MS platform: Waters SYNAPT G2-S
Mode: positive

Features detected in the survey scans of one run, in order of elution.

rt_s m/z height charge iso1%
830 709.536 1.2e4 1 42
830 312.325 1.0e4 - -
830 471.286 9.9e3 - -
830 653.571 7.4e3 - -
830 747.572 6.3e3 - -
830 433.331 5.3e3 - -
830 327.253 5.0e3 - -
830 721.516 4.4e3 - -
830 340.762 3.9e3 - -
833 604.505 1.2e4 - -
833 337.273 1.2e4 - -
833 300.290 9.6e3 - -
833 589.531 9.5e3 - -
833 638.571 6.4e3 - -
833 254.248 5.7e3 - -
833 268.263 4.8e3 - -
833 769.601 4.8e3 - -
833 447.346 4.4e3 - -
833 439.378 4.0e3 - -
833 612.554 3.9e3 - -
833 566.426 3.8e3 - -
833 383.330 3.8e3 - -
833 687.446 3.5e3 - -
833 645.399 3.5e3 - -
833 521.384 3.5e3 - -
836 494.565 8.5e3 - -
836 675.511 8.3e3 - -
836 485.302 7.0e3 - -
836 745.540 6.4e3 1 58
836 729.563 6.2e3 1 68
836 724.606 5.7e3 - -
836 491.374 3.9e3 - -
839 366.373 6.4e3 - -
839 621.444 5.3e3 - -
839 451.342 5.1e3 - -
839 735.518 4.0e3 - -
839 409.379 3.7e3 - -
844 629.552 1.1e4 - -
844 633.505 1.1e4 1 44
844 355.284 1.1e4 - -
844 649.477 1.0e4 - -
844 712.607 9.8e3 1 51
844 686.440 9.3e3 - -
844 670.559 8.5e3 - -
844 796.632 8.4e3 - -
844 811.599 8.4e3 - -
844 628.550 8.2e3 - -
844 749.587 5.7e3 - -
844 680.617 4.3e3 - -
844 631.493 3.9e3 - -
844 678.474 3.7e3 - -
847 726.623 1.1e4 1 54
847 748.551 8.7e3 1 53
847 631.527 7.2e3 - -
847 654.571 6.3e3 - -
847 548.612 5.9e3 - -
847 715.545 5.6e3 - -
847 298.347 5.3e3 - -
847 654.601 4.7e3 - -
847 690.534 4.6e3 - -
847 710.593 4.4e3 - -
847 519.439 4.1e3 - -
847 548.473 4.0e3 - -
847 709.496 3.8e3 - -
847 676.515 3.8e3 - -
847 149.133 3.7e3 - -
850 563.466 9.1e3 1 38
850 691.493 8.5e3 1 51
850 682.631 4.5e3 - -
850 549.450 4.2e3 - -
850 780.633 4.2e3 - -
850 603.439 3.6e3 - -
850 569.382 3.6e3 - -
853 536.612 6.2e3 - -
853 773.573 5.4e3 - -
853 517.459 4.8e3 - -
853 763.549 4.5e3 - -
853 696.575 4.2e3 - -
853 677.481 4.2e3 - -
856 740.638 1.1e4 1 56
856 762.576 9.1e3 - -
856 561.450 7.6e3 - -
856 560.504 7.1e3 - -
859 787.587 1.0e4 1 61
859 439.341 1.0e4 - -
859 771.610 9.2e3 - -
859 739.568 9.0e3 1 47
859 766.653 6.8e3 - -
859 285.242 5.6e3 - -
859 841.638 5.4e3 - -
859 646.603 4.9e3 - -
859 812.604 4.5e3 - -
859 701.534 4.3e3 - -
859 692.488 4.3e3 - -
859 522.459 4.2e3 - -
859 716.549 3.8e3 - -
859 529.459 3.6e3 - -
862 797.628 1.2e4 1 48
862 727.481 1.2e4 1 69
862 615.496 1.2e4 1 44
862 493.388 1.2e4 - -
862 743.456 1.0e4 1 55
862 792.669 9.9e3 - -
862 411.310 9.2e3 - -
862 635.498 8.8e3 - -
862 603.497 8.7e3 - -
862 550.598 8.2e3 - -
862 441.321 7.5e3 - -
862 538.523 6.8e3 - -
862 665.529 6.6e3 - -
862 575.467 6.5e3 - -
862 708.491 6.4e3 - -
862 579.360 6.4e3 - -
862 587.465 6.3e3 - -
862 736.536 6.0e3 - -
862 749.537 5.1e3 - -
862 680.482 5.1e3 - -
862 576.474 5.1e3 - -
862 717.507 4.6e3 - -
862 722.524 4.5e3 - -
862 647.522 4.3e3 - -
862 601.479 4.1e3 - -
862 281.247 3.8e3 - -
865 577.481 9.1e3 - -
865 469.351 7.1e3 - -
865 559.514 7.0e3 - -
865 427.304 6.6e3 - -
865 397.295 6.0e3 - -
865 731.522 5.2e3 - -
865 763.558 4.5e3 - -
865 269.248 4.2e3 - -
868 737.563 8.7e3 - -
868 777.575 5.2e3 - -
868 671.561 5.1e3 - -
868 296.294 4.4e3 - -
868 743.577 4.0e3 - -
868 632.579 3.9e3 - -
868 575.537 3.9e3 - -
873 632.540 1.1e4 1 64
873 483.368 9.5e3 - -
873 549.522 3.9e3 - -
873 763.603 3.8e3 - -
873 95.086 3.7e3 - -
876 327.289 7.2e3 - -
876 602.522 6.7e3 - -
876 593.550 6.0e3 - -
876 777.618 5.3e3 - -
876 793.592 4.3e3 - -
876 573.519 4.0e3 - -
876 869.671 3.9e3 - -
876 738.623 3.8e3 - -
879 775.591 8.8e3 1 51
879 759.608 7.1e3 - -
879 589.541 6.0e3 - -
879 763.580 4.0e3 - -
882 876.799 7.3e3 - -
882 481.391 5.2e3 - -
882 563.536 3.9e3 - -
882 805.603 3.8e3 - -
882 785.622 3.7e3 - -
885 409.331 8.2e3 - -
885 708.612 7.0e3 - -
885 713.567 5.9e3 - -
885 668.652 5.8e3 - -
885 732.632 4.5e3 - -
885 475.323 3.9e3 - -
888 773.623 1.2e4 - -
888 768.670 8.3e3 - -
888 902.816 6.8e3 1 67
888 495.404 6.0e3 - -
888 648.627 5.7e3 - -
888 688.617 5.3e3 - -
888 719.445 3.4e3 - -
891 273.257 8.4e3 - -
891 815.614 5.9e3 - -
891 799.639 5.2e3 - -
891 675.552 5.0e3 - -
891 691.527 4.2e3 - -
891 154.134 4.0e3 - -
894 663.531 8.6e3 - -
894 596.596 6.4e3 - -
894 754.654 5.6e3 - -
894 701.565 4.5e3 - -
894 397.329 4.3e3 - -
894 551.539 4.1e3 - -
897 577.553 5.4e3 - -
897 511.398 5.2e3 - -
897 853.722 4.5e3 - -
897 937.638 3.9e3 - -
897 728.588 3.8e3 - -
902 411.396 5.4e3 - -
902 633.579 4.7e3 - -
902 603.569 4.1e3 - -
902 340.761 4.0e3 - -
902 653.907 4.0e3 - -
902 137.096 3.5e3 - -
905 855.648 5.2e3 - -
905 829.632 4.8e3 - -
905 383.110 4.2e3 - -
905 250.178 4.0e3 - -
908 731.560 1.2e4 1 49
908 710.628 1.1e4 1 53
908 531.512 6.6e3 - -
908 748.538 5.8e3 - -
908 437.362 5.4e3 - -
908 827.669 5.0e3 - -
908 839.669 4.7e3 - -
908 591.568 4.6e3 - -
908 813.652 4.4e3 - -
908 627.566 4.1e3 - -
908 393.209 3.5e3 - -
911 736.643 1.1e4 1 55
911 814.673 5.2e3 - -
911 835.604 5.1e3 - -
911 819.636 4.8e3 - -
911 853.687 4.4e3 - -
911 579.569 4.2e3 - -
911 647.597 3.9e3 - -
914 956.862 8.3e3 1 64
914 801.653 8.0e3 1 62
914 703.581 7.5e3 - -
914 721.478 7.3e3 1 61
914 843.649 5.5e3 - -
914 719.558 5.1e3 - -
914 818.643 4.9e3 - -
914 557.528 4.9e3 - -
914 869.664 4.8e3 - -
914 349.183 4.5e3 - -
914 322.317 3.9e3 - -
917 724.643 1.0e4 1 50
917 762.659 8.9e3 - -
917 857.665 8.0e3 1 59
917 768.614 5.4e3 - -
917 605.584 4.9e3 - -
917 698.627 4.3e3 - -
920 745.576 1.2e4 1 54
920 493.497 1.1e4 - -
920 829.686 8.6e3 1 66
920 519.512 7.8e3 - -
920 841.680 7.6e3 - -
920 883.682 6.6e3 - -
920 803.621 6.3e3 - -
920 631.392 5.6e3 2 65
920 833.652 5.0e3 - -
923 635.597 1.0e4 1 43
923 849.625 7.6e3 - -
923 828.692 7.3e3 - -
923 867.700 6.9e3 1 61
923 855.701 6.8e3 - -
923 871.680 6.5e3 - -
923 791.559 6.0e3 - -
923 937.725 5.7e3 - -
923 787.637 5.5e3 - -
923 782.689 5.1e3 - -
923 816.680 4.7e3 - -
923 809.605 4.7e3 - -
926 859.680 8.5e3 - -
926 893.717 4.8e3 - -
926 855.740 4.5e3 - -
931 869.712 8.4e3 - -
931 701.602 5.7e3 - -
931 897.695 4.7e3 - -
934 465.393 1.2e4 - -
934 863.639 9.9e3 1 56
934 661.612 9.2e3 1 49
934 796.707 6.8e3 - -
934 565.483 6.4e3 - -
934 1051.835 5.7e3 - -
934 689.603 5.4e3 - -
934 845.716 5.4e3 - -
934 579.499 5.0e3 - -
934 823.621 4.9e3 - -
934 929.669 4.4e3 - -
934 149.132 4.3e3 - -
937 453.393 1.1e4 - -
937 255.232 1.1e4 - -
937 491.409 9.1e3 - -
937 939.740 5.4e3 - -
937 551.468 4.8e3 - -
937 923.759 4.4e3 - -
937 167.034 4.2e3 - -
940 559.544 1.1e4 - -
940 675.628 9.6e3 1 51
940 724.717 8.4e3 - -
940 911.708 6.0e3 - -
940 715.616 5.9e3 - -
943 585.560 8.4e3 - -
943 887.708 6.3e3 - -
943 258.279 6.2e3 - -
943 897.744 5.8e3 - -
943 921.745 5.1e3 - -
943 593.511 5.0e3 - -
943 883.731 4.6e3 - -
943 279.159 4.1e3 - -
946 545.456 1.2e4 1 41
946 928.664 1.2e4 - -
946 877.657 1.1e4 - -
946 505.424 9.5e3 - -
946 810.721 8.1e3 - -
946 815.667 7.8e3 - -
946 861.680 7.7e3 - -
946 439.413 7.0e3 - -
946 106.037 4.4e3 - -
949 915.683 1.2e4 - -
949 703.621 9.0e3 - -
949 425.398 7.8e3 - -
949 832.648 6.8e3 - -
949 1168.850 4.7e3 - -
949 537.451 4.3e3 - -
949 214.253 3.7e3 - -
952 341.018 1.0e4 - -
952 1079.866 9.3e3 - -
955 367.333 8.4e3 - -
955 845.665 7.6e3 1 59
955 824.740 7.3e3 - -
955 873.698 6.3e3 - -
955 409.381 6.2e3 - -
959 703.660 1.0e4 - -
959 993.763 8.3e3 - -
963 905.686 9.9e3 1 61
963 885.755 7.1e3 - -
966 587.575 1.1e4 1 49
966 479.445 8.0e3 - -
966 838.751 5.5e3 - -
966 852.768 4.3e3 - -
966 154.134 3.6e3 - -
969 613.590 7.6e3 - -
969 1107.897 7.2e3 1 73
969 467.445 7.0e3 - -
969 552.331 3.9e3 - -
972 717.674 8.8e3 - -
972 559.472 8.4e3 - -
972 453.430 7.1e3 - -
972 297.242 5.4e3 - -
975 575.575 1.2e4 1 46
978 709.597 1.2e4 - -
978 237.221 1.2e4 - -
978 705.674 1.1e4 - -
978 889.720 4.8e3 - -
981 219.211 1.1e4 - -
981 337.273 8.5e3 - -
981 481.460 7.6e3 - -
984 993.868 1.2e4 1 68
984 430.089 1.1e4 - -
984 223.064 7.5e3 - -
988 587.503 1.2e4 1 45
988 325.273 1.1e4 - -
988 495.265 8.5e3 - -
988 507.476 8.1e3 - -
991 493.461 8.4e3 - -
991 214.090 4.3e3 - -
994 912.800 8.5e3 1 65
998 263.236 8.1e3 - -
998 121.101 5.8e3 - -
1001 509.491 6.5e3 - -
1001 245.226 6.1e3 - -
1001 627.535 6.1e3 - -
1001 135.117 5.3e3 - -
1004 149.132 5.2e3 - -
1007 495.476 1.2e4 - -
1007 521.492 8.1e3 - -
1007 615.534 7.9e3 - -
1007 95.085 4.3e3 - -
1010 552.331 4.4e3 - -
1013 247.242 8.3e3 - -
1020 954.847 1.2e4 - -
1020 273.257 5.0e3 - -
1023 523.508 9.0e3 - -
1023 303.304 4.4e3 - -
1026 549.523 9.0e3 - -
1030 657.580 8.2e3 - -
1030 561.559 6.5e3 - -
1033 533.528 5.8e3 - -
1036 645.581 1.0e4 - -
1036 853.669 5.8e3 - -
1039 828.658 5.7e3 - -
1039 689.992 5.3e3 - -
1046 605.585 1.1e4 - -
1049 673.612 9.4e3 - -
1052 354.082 5.5e3 - -
1052 303.304 5.5e3 - -
1061 1012.926 1.2e4 - -
1065 701.644 1.1e4 - -
1068 621.614 1.2e4 - -
1075 453.430 1.1e4 - -
1078 653.570 8.0e3 - -
1087 581.541 6.3e3 - -
1093 798.742 9.3e3 - -
1104 533.528 5.9e3 - -
1104 901.752 5.4e3 - -
1104 767.693 5.4e3 - -
1107 871.764 5.5e3 - -
1110 761.735 1.1e4 - -
1113 1039.955 1.1e4 - -
1113 371.055 8.9e3 - -
1113 561.558 5.1e3 - -
1116 1053.971 1.1e4 - -
1116 1069.944 1.0e4 - -
1116 680.513 8.5e3 - -
1116 571.427 6.2e3 - -
